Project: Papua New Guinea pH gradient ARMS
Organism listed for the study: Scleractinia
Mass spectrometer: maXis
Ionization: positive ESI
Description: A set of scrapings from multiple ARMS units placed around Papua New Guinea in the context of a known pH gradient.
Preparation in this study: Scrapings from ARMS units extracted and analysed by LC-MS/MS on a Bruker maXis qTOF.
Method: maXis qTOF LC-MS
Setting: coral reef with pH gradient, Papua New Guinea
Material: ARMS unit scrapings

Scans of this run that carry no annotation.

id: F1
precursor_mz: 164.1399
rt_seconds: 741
92.049, 86
106.067, 86
107.076, 131
109.089, 64
119.071, 81
120.079, 485
121.084, 118
122.095, 111
132.088, 100
134.094, 797
135.102, 999
136.106, 195
145.067, 59
146.100, 183
147.102, 90
148.108, 261
149.115, 333
150.117, 88
164.143, 177

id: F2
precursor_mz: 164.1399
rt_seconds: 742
106.065, 116
117.066, 54
119.075, 78
120.080, 209
121.085, 137
122.091, 66
134.095, 596
135.024, 37
135.103, 999
135.167, 25
136.059, 50
136.103, 47
146.092, 159
148.115, 78
149.121, 154
150.122, 59
164.141, 180

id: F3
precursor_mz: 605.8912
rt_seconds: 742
158.965, 347
197.973, 405
198.976, 158
200.950, 999
226.946, 776
227.958, 151
230.055, 175
243.939, 161
245.065, 158
265.957, 937
294.952, 244
301.092, 161
304.962, 179
325.313, 141
333.869, 144
336.928, 288
366.904, 179
369.895, 130
379.937, 233
403.289, 137
416.018, 168
603.380, 182

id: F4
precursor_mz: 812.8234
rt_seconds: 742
150.125, 999
158.960, 226
200.946, 196
226.948, 818
242.921, 211
243.940, 226
255.280, 230
265.962, 200
362.921, 305
404.904, 332
405.959, 222
430.910, 603
446.885, 200
469.918, 298
472.899, 445
473.887, 196
537.935, 196
540.910, 204
605.897, 385
634.878, 290
743.611, 192
810.694, 192

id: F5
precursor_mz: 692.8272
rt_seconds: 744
149.015, 121
158.966, 149
200.950, 124
216.927, 377
226.947, 999
230.058, 111
242.924, 103
265.956, 113
272.930, 101
293.758, 101
302.991, 126
310.931, 107
314.044, 105
342.875, 111
362.926, 142
404.911, 101
430.934, 155
472.906, 113
502.873, 142
554.251, 98
609.860, 117
649.615, 121

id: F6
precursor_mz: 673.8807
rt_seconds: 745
149.025, 282
158.961, 212
200.949, 409
226.949, 999
227.950, 124
238.899, 139
242.917, 129
243.939, 139
265.960, 565
279.197, 124
294.937, 121
305.164, 134
312.185, 139
336.923, 389
362.925, 272
379.906, 131
401.928, 126
403.966, 119
437.199, 129
443.933, 121
446.887, 182
550.290, 144

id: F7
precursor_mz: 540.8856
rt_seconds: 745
106.955, 221
129.985, 236
130.966, 147
158.916, 227
158.963, 257
197.974, 270
200.951, 999
221.974, 175
226.949, 135
242.921, 138
244.932, 132
265.959, 175
265.982, 120
279.174, 123
310.910, 129
338.954, 141
362.924, 141
404.922, 123
407.216, 138
537.577, 141
538.312, 227
539.318, 175

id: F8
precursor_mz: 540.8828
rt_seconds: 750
129.987, 475
135.003, 158
158.957, 96
197.969, 264
200.949, 999
226.949, 542
236.981, 110
242.866, 184
246.080, 120
265.954, 152
266.957, 112
267.097, 93
268.943, 192
270.975, 125
283.259, 144
298.915, 136
307.949, 102
336.936, 112
378.908, 102
407.266, 99
495.826, 176
539.330, 219

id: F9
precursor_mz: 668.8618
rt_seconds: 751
158.960, 158
202.069, 95
218.916, 79
226.950, 999
227.951, 142
265.950, 87
270.979, 82
294.934, 238
297.993, 84
304.981, 77
328.095, 117
362.927, 601
430.912, 376
431.905, 134
432.920, 87
498.909, 372
566.887, 142
601.277, 92
634.863, 307
634.918, 85
635.893, 125
649.505, 76

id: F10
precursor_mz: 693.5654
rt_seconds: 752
158.965, 351
200.948, 333
216.919, 556
218.916, 209
226.948, 999
227.950, 179
237.152, 271
265.967, 282
284.909, 216
294.929, 296
298.921, 234
348.184, 194
362.931, 300
367.900, 205
403.934, 183
412.859, 187
420.875, 179
423.931, 216
472.907, 198
540.900, 238
622.465, 187
691.474, 450

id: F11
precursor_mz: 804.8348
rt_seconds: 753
90.981, 192
158.963, 139
159.964, 130
226.947, 999
228.964, 226
294.937, 136
362.294, 130
362.917, 715
379.906, 176
386.924, 161
422.878, 164
430.912, 826
430.957, 158
463.864, 179
498.899, 517
566.889, 285
634.868, 294
702.857, 152
704.851, 164
770.840, 167
801.595, 133
802.634, 145

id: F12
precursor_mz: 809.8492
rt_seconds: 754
150.125, 889
158.961, 232
226.949, 999
228.959, 236
237.173, 232
265.960, 894
266.963, 299
294.930, 266
333.963, 295
336.927, 489
362.926, 438
364.926, 312
401.938, 384
402.914, 249
404.904, 460
430.910, 603
431.919, 371
446.923, 299
470.937, 240
472.901, 379
498.904, 236
583.868, 245

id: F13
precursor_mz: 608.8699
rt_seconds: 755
200.948, 861
201.956, 171
226.949, 999
228.967, 130
242.925, 341
254.099, 143
265.962, 502
265.992, 146
266.966, 264
268.948, 135
269.940, 128
294.928, 173
335.956, 128
336.926, 434
362.926, 236
379.914, 211
401.933, 198
404.911, 161
419.313, 151
520.566, 153
570.867, 128
606.636, 161

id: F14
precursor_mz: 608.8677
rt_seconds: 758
158.967, 175
197.989, 185
200.954, 457
200.988, 182
226.956, 950
227.951, 162
242.923, 246
265.961, 532
294.938, 182
295.154, 185
303.150, 204
306.176, 211
335.872, 162
336.930, 999
362.925, 246
404.916, 555
431.910, 178
447.911, 178
469.930, 172
472.916, 289
502.865, 198
559.456, 185

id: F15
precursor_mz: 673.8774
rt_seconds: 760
106.950, 199
129.985, 196
158.960, 159
200.953, 452
201.954, 179
226.952, 982
227.956, 199
242.917, 159
265.963, 999
268.945, 192
333.940, 165
336.931, 341
362.928, 260
378.906, 182
401.944, 182
422.887, 243
430.912, 209
448.908, 196
469.929, 179
584.881, 165
589.578, 175
670.478, 213

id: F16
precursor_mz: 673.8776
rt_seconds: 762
90.980, 170
129.987, 235
158.967, 438
197.978, 178
198.964, 167
200.951, 657
226.949, 999
227.022, 197
227.960, 219
242.931, 159
264.963, 150
265.961, 484
266.977, 186
301.216, 142
310.909, 142
329.245, 167
336.927, 457
362.928, 224
365.339, 137
367.922, 167
488.870, 142
511.952, 140

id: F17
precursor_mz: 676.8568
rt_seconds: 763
158.962, 133
200.956, 167
226.949, 999
227.955, 114
265.963, 366
266.013, 119
266.962, 121
281.171, 141
294.941, 223
336.925, 335
362.932, 179
404.912, 189
405.907, 138
406.975, 165
430.913, 133
446.884, 124
472.903, 354
475.262, 116
478.909, 121
514.874, 129
540.894, 121
651.961, 153

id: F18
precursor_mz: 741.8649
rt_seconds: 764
158.962, 220
200.952, 443
226.950, 999
233.116, 148
265.962, 991
266.959, 272
267.961, 142
268.949, 179
294.945, 140
336.931, 639
352.892, 171
362.926, 329
362.976, 140
363.942, 171
401.948, 274
404.917, 220
430.915, 243
469.927, 197
491.906, 145
582.883, 207
677.601, 135
702.855, 132

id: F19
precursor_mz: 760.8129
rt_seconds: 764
158.960, 397
216.923, 164
226.953, 999
228.956, 164
284.994, 183
336.931, 391
352.905, 221
362.927, 337
404.919, 302
413.254, 164
420.884, 300
421.908, 176
422.873, 164
430.923, 233
469.936, 173
472.911, 195
498.296, 167
499.901, 161
502.878, 161
540.894, 164
566.893, 217
678.835, 180

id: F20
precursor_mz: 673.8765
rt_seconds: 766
129.987, 163
158.965, 292
197.974, 129
200.952, 426
201.046, 174
226.949, 980
242.924, 139
265.959, 999
266.966, 208
311.923, 131
336.925, 426
362.835, 158
362.929, 292
366.266, 202
401.961, 202
404.914, 150
431.928, 134
441.921, 152
446.876, 147
498.912, 134
540.907, 147
643.475, 150

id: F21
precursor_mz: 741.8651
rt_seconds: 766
92.984, 159
129.983, 170
158.963, 293
158.987, 159
200.949, 321
226.948, 673
250.128, 148
265.964, 999
294.945, 396
333.951, 234
336.933, 385
362.926, 215
364.942, 137
370.908, 167
393.137, 151
404.917, 223
430.922, 142
438.955, 142
471.926, 187
498.894, 148
592.851, 145
660.836, 140

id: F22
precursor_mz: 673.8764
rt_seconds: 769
106.955, 296
129.989, 161
150.125, 229
158.969, 521
197.973, 256
200.949, 562
216.914, 172
226.885, 205
226.949, 686
265.961, 999
266.963, 246
268.935, 202
268.961, 215
303.221, 215
311.915, 185
336.927, 481
404.919, 185
430.912, 215
447.910, 205
472.901, 198
498.902, 168
539.176, 178

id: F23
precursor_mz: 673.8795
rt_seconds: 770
129.985, 135
132.983, 150
135.003, 141
158.965, 216
197.970, 248
198.949, 127
200.951, 999
226.951, 775
226.993, 181
227.947, 130
264.929, 176
265.961, 786
267.976, 322
268.934, 167
292.167, 144
294.923, 147
336.929, 463
362.924, 216
379.046, 184
404.928, 124
430.904, 127
443.925, 127

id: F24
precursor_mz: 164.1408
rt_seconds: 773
92.049, 76
103.056, 86
105.057, 107
106.063, 136
119.015, 107
119.081, 136
120.078, 516
121.091, 145
122.090, 139
124.072, 130
134.096, 592
135.103, 999
135.135, 42
136.108, 210
137.085, 130
137.101, 63
146.095, 90
148.117, 99
149.115, 256
150.124, 105
164.141, 506

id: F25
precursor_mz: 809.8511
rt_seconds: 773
134.096, 133
150.126, 334
158.954, 135
200.949, 135
226.948, 999
227.965, 140
294.932, 187
319.183, 126
333.944, 167
336.924, 304
362.922, 377
379.914, 123
401.933, 450
402.934, 149
404.899, 201
430.912, 199
469.940, 149
472.903, 220
498.893, 160
502.864, 126
540.886, 140
702.867, 167

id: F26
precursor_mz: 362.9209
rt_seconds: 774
90.975, 193
158.961, 999
159.965, 77
214.043, 81
219.054, 68
226.949, 474
229.099, 64
229.792, 85
230.059, 170
232.052, 268
233.056, 59
240.051, 108
251.040, 91
254.060, 57
361.189, 110

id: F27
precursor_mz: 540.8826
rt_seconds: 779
90.980, 195
129.987, 367
130.993, 152
132.964, 144
151.971, 147
176.939, 149
197.980, 261
198.956, 185
200.949, 999
201.965, 157
202.959, 125
204.064, 168
226.948, 453
227.955, 141
235.053, 141
243.941, 133
265.959, 361
367.230, 117
437.230, 117
471.333, 114
508.191, 130
539.252, 179

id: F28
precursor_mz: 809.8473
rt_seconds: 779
132.987, 136
150.119, 151
151.130, 121
158.959, 174
226.950, 999
227.955, 161
242.926, 126
265.961, 340
268.951, 126
336.922, 181
362.924, 327
401.924, 365
404.911, 194
430.915, 403
432.909, 136
469.037, 131
469.929, 131
472.985, 121
489.906, 154
703.862, 156
715.845, 146
744.260, 131

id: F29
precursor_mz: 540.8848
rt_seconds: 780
107.967, 93
129.983, 85
158.964, 141
174.930, 127
175.950, 106
197.962, 98
200.952, 999
222.973, 79
226.945, 170
228.959, 81
239.960, 91
242.929, 104
243.935, 158
265.953, 114
266.978, 112
270.976, 83
296.001, 93
298.912, 73
314.127, 91
336.914, 116
362.925, 158
507.801, 91

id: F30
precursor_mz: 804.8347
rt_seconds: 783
158.963, 191
160.970, 56
169.110, 56
226.949, 999
227.954, 54
242.917, 56
258.888, 56
294.935, 163
341.221, 62
362.924, 293
364.922, 56
422.881, 62
430.910, 472
446.914, 63
498.890, 213
566.883, 192
597.858, 56
634.873, 123
702.859, 211
703.870, 97
770.850, 123
771.850, 64

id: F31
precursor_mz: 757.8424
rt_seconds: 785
158.962, 383
226.949, 999
265.960, 158
296.939, 136
336.927, 172
352.886, 136
362.929, 358
404.909, 180
420.883, 308
430.918, 358
470.951, 153
472.904, 452
488.870, 208
498.900, 158
540.886, 200
556.857, 214
566.885, 394
634.902, 180
702.869, 183
744.858, 214
755.412, 178
755.660, 142

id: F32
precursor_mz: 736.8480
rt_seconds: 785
129.991, 33
158.963, 166
162.018, 45
226.949, 999
227.955, 39
232.098, 36
294.936, 92
362.925, 416
363.928, 58
430.912, 604
431.921, 34
432.101, 33
498.898, 202
499.889, 38
500.900, 37
566.888, 290
568.888, 32
634.699, 32
634.877, 175
638.842, 31
702.863, 148
703.857, 43

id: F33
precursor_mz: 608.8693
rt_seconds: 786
137.060, 74
147.830, 79
158.966, 225
176.932, 79
200.950, 999
226.947, 267
243.940, 88
279.154, 73
294.934, 69
310.917, 90
336.927, 671
337.927, 132
339.252, 74
362.924, 147
375.267, 76
404.910, 439
430.917, 132
446.884, 182
472.901, 168
498.885, 72
498.922, 70
566.894, 107

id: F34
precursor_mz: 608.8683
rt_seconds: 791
106.959, 42
120.994, 40
129.997, 41
158.973, 140
176.079, 42
200.965, 999
201.904, 42
201.963, 47
202.005, 44
226.964, 283
227.969, 42
242.942, 105
243.940, 45
244.945, 51
265.974, 74
294.952, 90
306.910, 54
336.945, 168
337.074, 41
404.946, 41
446.935, 67
472.933, 41

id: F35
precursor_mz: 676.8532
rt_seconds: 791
158.972, 329
159.971, 118
200.965, 185
226.965, 562
242.939, 293
336.948, 999
337.957, 105
362.948, 302
378.937, 170
379.936, 134
404.938, 479
405.937, 129
430.943, 288
446.917, 186
472.930, 443
498.935, 108
498.974, 100
540.913, 239
567.927, 101
578.855, 114
582.902, 111
675.105, 141

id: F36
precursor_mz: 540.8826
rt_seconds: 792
106.955, 56
107.971, 69
133.994, 60
158.974, 243
174.958, 60
200.797, 65
200.963, 999
216.933, 67
226.963, 467
227.963, 50
242.953, 48
243.956, 43
268.861, 54
288.923, 49
298.150, 74
306.912, 102
336.951, 42
356.862, 57
362.944, 47
378.951, 47
468.890, 48
539.345, 55

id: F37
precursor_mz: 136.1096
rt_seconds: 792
91.062, 225
95.091, 121
103.061, 76
104.055, 108
106.072, 225
106.867, 53
108.089, 78
116.058, 127
119.081, 112
120.087, 656
121.096, 999
122.045, 33
122.096, 409
124.080, 123
134.105, 219

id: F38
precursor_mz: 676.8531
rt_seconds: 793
158.990, 170
174.966, 82
200.986, 999
226.990, 628
242.969, 122
266.009, 128
268.977, 110
294.989, 146
306.947, 132
308.940, 113
336.986, 702
337.031, 82
337.991, 109
362.986, 135
363.986, 129
378.966, 92
404.982, 349
430.990, 153
446.977, 128
498.992, 109
514.976, 140
582.989, 91

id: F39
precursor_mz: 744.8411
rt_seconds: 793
226.988, 774
227.993, 127
242.969, 346
314.969, 149
336.921, 149
336.986, 366
362.984, 379
363.990, 129
379.962, 140
395.992, 132
404.985, 769
405.978, 152
430.991, 314
472.982, 999
473.982, 132
498.985, 152
540.976, 584
541.996, 165
567.025, 156
608.985, 348
609.967, 125
703.002, 163

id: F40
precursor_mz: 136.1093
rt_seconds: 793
93.088, 131
94.077, 160
106.086, 351
108.101, 154
117.079, 151
120.100, 397
121.108, 999
122.112, 340
134.120, 328

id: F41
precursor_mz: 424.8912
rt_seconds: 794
90.998, 163
158.999, 163
161.109, 54
188.961, 86
214.971, 107
220.984, 999
221.016, 50
221.812, 73
221.992, 92
227.004, 100
238.996, 77
244.952, 132
258.950, 86
264.155, 125
275.256, 84
288.992, 173
289.988, 59
315.263, 73
343.262, 134
354.988, 77
367.273, 61
377.366, 102

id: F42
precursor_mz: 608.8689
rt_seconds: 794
159.001, 190
200.998, 999
220.981, 85
227.002, 218
242.987, 94
246.994, 64
262.963, 64
262.985, 60
288.991, 56
335.062, 63
335.981, 63
337.007, 139
337.993, 65
339.012, 69
354.029, 60
360.985, 69
363.010, 96
431.013, 90
434.946, 64
440.969, 59
470.986, 65
500.963, 59

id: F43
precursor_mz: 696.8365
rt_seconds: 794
122.953, 45
159.000, 137
200.998, 48
220.983, 134
227.005, 251
232.957, 58
243.015, 50
262.987, 50
287.198, 47
288.988, 999
292.982, 50
337.007, 46
356.994, 208
358.007, 48
363.012, 50
403.929, 49
414.960, 78
424.992, 172
425.998, 74
487.995, 55
554.984, 99
602.987, 46

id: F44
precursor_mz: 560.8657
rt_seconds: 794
90.997, 54
158.998, 158
220.983, 964
221.988, 114
227.002, 209
240.938, 53
262.984, 64
264.994, 55
278.964, 56
280.962, 59
288.988, 999
289.994, 55
292.975, 54
330.017, 65
350.973, 97
356.981, 70
357.007, 60
369.008, 69
388.992, 58
422.991, 65
480.968, 58
486.978, 53

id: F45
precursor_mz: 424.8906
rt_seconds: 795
90.998, 95
158.989, 90
170.943, 95
188.934, 71
210.948, 76
214.937, 219
220.960, 999
226.973, 91
232.952, 119
232.976, 79
236.948, 78
244.987, 83
250.973, 79
258.915, 78
274.944, 78
288.957, 186
313.237, 116
326.939, 76
354.322, 90
376.910, 71
393.282, 71
399.902, 97

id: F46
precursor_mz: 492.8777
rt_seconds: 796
158.981, 82
206.949, 85
220.915, 61
220.960, 999
226.980, 64
238.984, 73
278.919, 81
282.933, 78
288.955, 747
289.961, 88
292.911, 67
296.910, 66
300.933, 63
308.927, 97
337.243, 92
350.937, 164
351.943, 81
366.923, 61
394.910, 82
425.378, 79
449.908, 70
458.911, 78

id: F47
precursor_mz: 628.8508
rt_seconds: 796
158.978, 190
220.963, 292
224.953, 81
226.979, 286
242.951, 82
288.955, 999
289.960, 176
292.958, 130
301.962, 79
356.950, 134
357.950, 79
360.897, 79
366.912, 81
380.866, 84
397.914, 79
418.934, 202
422.931, 151
442.902, 104
461.926, 96
497.816, 81
516.882, 81
626.409, 81

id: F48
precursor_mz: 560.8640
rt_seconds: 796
129.998, 85
138.945, 86
158.985, 178
220.961, 909
221.970, 113
222.040, 97
226.980, 125
236.918, 112
242.959, 88
262.946, 86
288.956, 999
289.008, 86
289.954, 176
289.959, 212
290.957, 97
357.951, 97
368.931, 93
398.909, 91
402.964, 91
418.940, 151
424.935, 107
454.891, 98

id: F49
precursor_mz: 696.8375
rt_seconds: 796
158.985, 192
220.961, 108
226.976, 375
242.952, 96
284.934, 104
288.954, 999
292.945, 102
300.950, 102
302.700, 98
304.938, 100
350.945, 102
352.934, 100
356.949, 331
362.967, 110
397.783, 117
418.913, 137
424.952, 294
425.973, 98
486.914, 98
488.952, 115
490.062, 102
685.913, 127

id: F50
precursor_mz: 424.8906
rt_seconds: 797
90.979, 130
158.962, 83
186.921, 80
188.792, 78
188.926, 76
214.922, 94
218.920, 116
220.933, 999
221.944, 100
226.961, 109
232.897, 76
232.925, 92
233.925, 98
248.918, 72
250.936, 92
282.899, 80
288.923, 76
288.947, 121
298.881, 89
302.876, 85
313.211, 102
355.889, 76

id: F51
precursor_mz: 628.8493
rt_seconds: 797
220.932, 267
224.924, 161
262.925, 292
288.919, 999
289.926, 161
292.921, 143
304.895, 143
354.894, 171
355.874, 171
359.254, 133
366.868, 136
424.891, 133
429.100, 168
432.856, 186
446.855, 186
491.834, 149
492.889, 158
496.837, 168
511.842, 152
522.765, 146
529.851, 155
582.800, 164

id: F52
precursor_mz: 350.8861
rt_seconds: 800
90.974, 84
140.917, 126
176.930, 52
176.949, 65
186.923, 133
188.934, 58
190.922, 126
210.883, 165
214.912, 165
224.873, 91
224.912, 152
232.934, 230
250.937, 175
262.980, 178
266.887, 68
285.862, 168
288.936, 233
349.182, 999

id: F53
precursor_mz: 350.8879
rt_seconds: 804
123.035, 127
178.887, 127
188.919, 151
189.117, 127
190.914, 106
192.874, 118
212.943, 142
214.920, 168
220.948, 186
221.114, 168
232.924, 160
239.082, 174
239.988, 121
256.893, 124
261.179, 115
285.166, 121
294.244, 154
295.109, 103
306.935, 136
314.869, 136
325.879, 145
349.185, 999
